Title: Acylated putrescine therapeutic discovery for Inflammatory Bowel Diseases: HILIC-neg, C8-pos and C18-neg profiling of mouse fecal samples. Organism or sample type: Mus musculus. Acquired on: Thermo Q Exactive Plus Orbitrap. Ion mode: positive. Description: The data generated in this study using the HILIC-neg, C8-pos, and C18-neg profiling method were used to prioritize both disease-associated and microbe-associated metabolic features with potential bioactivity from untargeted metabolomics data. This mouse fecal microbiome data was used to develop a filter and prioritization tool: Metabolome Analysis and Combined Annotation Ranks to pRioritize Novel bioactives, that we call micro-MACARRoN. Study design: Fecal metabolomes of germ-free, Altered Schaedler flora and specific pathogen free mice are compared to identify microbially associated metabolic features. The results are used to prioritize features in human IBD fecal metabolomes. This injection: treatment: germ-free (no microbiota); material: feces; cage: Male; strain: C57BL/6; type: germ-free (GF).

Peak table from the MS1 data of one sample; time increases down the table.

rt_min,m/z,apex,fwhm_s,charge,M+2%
4.12,404.292,5.1e5,3,2,-
4.12,514.861,2.5e5,4,-,-
4.12,790.553,2.4e5,4,-,-
4.12,284.295,7.7e5,9,-,-
4.12,630.443,6.6e5,1,-,-
4.12,386.326,6.0e5,8,-,-
4.12,298.347,4.3e5,6,1,-
4.12,302.269,4.1e5,14,1,-
4.12,456.317,3.6e5,1,-,-
4.12,558.384,2.6e5,2,-,-
4.13,269.247,4.3e5,6,1,-
4.13,271.190,3.4e5,8,1,-
4.13,414.321,2.7e5,4,-,-
4.13,247.169,2.5e5,5,-,-
4.13,280.263,4.0e5,5,1,-
4.13,222.183,3.3e5,5,-,-
4.14,324.251,7.4e5,4,1,-
4.14,273.185,6.4e5,5,1,-
4.14,320.256,6.0e5,4,1,-
4.14,298.274,7.6e5,4,-,-
4.14,329.316,2.0e5,6,-,-
4.15,285.242,1.1e6,6,1,-
4.15,271.227,3.6e5,9,1,-
4.16,440.304,2.9e5,4,2,-
4.16,638.390,2.6e5,3,1,-
4.16,225.221,1.8e5,7,-,-
4.16,325.225,1.9e5,5,-,-
4.17,368.316,9.6e5,9,1,-
4.17,390.298,8.5e5,8,1,-
4.17,423.358,2.6e5,4,1,-
4.17,285.298,1.8e5,9,-,-
4.18,241.216,2.9e5,12,-,-
4.18,550.369,2.2e5,4,2,-
4.19,404.247,2.0e5,3,-,-
4.19,298.238,1.9e5,9,-,-
4.20,459.356,3.5e5,4,1,-
4.20,367.332,3.2e5,3,1,-
4.20,307.188,2.3e5,8,-,-
4.21,804.568,7.6e5,5,1,14
4.21,467.384,2.8e5,4,-,-
4.21,371.240,1.8e5,6,1,-
4.21,433.314,6.2e5,5,2,-
4.21,477.842,4.5e5,4,2,-
4.21,543.380,4.4e5,4,2,-
4.21,267.195,4.1e5,7,1,-
4.21,564.394,2.1e5,3,-,-
4.21,457.304,1.8e5,4,1,-
4.22,402.788,6.4e5,5,1,-
4.22,521.367,6.2e5,4,2,-
4.22,455.327,7.7e5,4,2,-
4.22,499.353,7.0e5,4,2,-
4.22,565.393,3.1e5,4,2,-
4.23,317.209,8.4e5,4,1,-
4.23,403.290,3.3e5,5,2,-
4.23,293.175,2.5e5,5,1,-
4.23,477.340,8.2e5,4,-,-
4.23,946.529,7.0e5,4,1,17
4.23,247.227,4.8e5,10,-,-
4.24,510.286,6.0e5,4,1,-
4.24,291.253,4.5e5,9,1,-
4.24,422.326,4.1e5,5,1,-
4.24,313.177,2.7e5,4,1,-
4.24,308.279,3.0e5,9,-,-
4.25,273.206,5.8e5,7,1,-
4.25,400.281,1.9e5,3,-,-
4.25,253.216,4.7e5,12,1,-
4.26,329.211,3.4e5,6,-,-
4.26,393.308,4.7e5,6,1,-
4.26,502.316,2.5e5,3,-,-
4.26,235.205,2.0e5,16,-,-
4.26,485.290,1.8e5,3,1,-
4.27,367.246,4.0e5,3,1,-
4.27,460.293,1.9e5,7,1,-
4.27,419.118,1.8e5,6,-,-
4.27,335.165,9.3e5,6,1,-
4.27,357.147,6.9e5,6,-,-
4.27,425.134,2.0e5,6,1,-
4.27,426.321,1.9e5,5,1,-
4.28,491.337,1.9e5,3,2,-
4.28,255.279,2.8e5,8,1,-
4.29,469.325,2.8e5,4,1,-
4.29,366.300,6.5e5,9,1,-
4.30,342.336,8.6e5,7,1,-
4.30,579.390,2.8e5,5,2,-
4.30,401.230,2.2e5,16,1,-
4.30,355.340,5.5e5,9,1,-
4.30,237.221,3.8e5,10,-,-
4.30,468.389,3.4e5,4,1,-
4.30,310.310,3.3e5,10,1,-
4.30,388.282,3.2e5,8,1,-
4.30,318.264,3.0e5,5,-,-
4.31,459.356,6.7e5,3,1,-
4.31,258.243,2.5e5,4,-,-
4.31,287.222,1.1e6,5,1,-
4.32,467.384,4.6e5,3,-,-
4.32,451.389,2.6e5,4,-,-
4.32,400.306,2.1e5,7,1,-
4.33,319.224,8.9e5,6,1,-
4.33,398.326,8.5e5,5,1,-
4.33,373.295,8.0e5,6,1,-
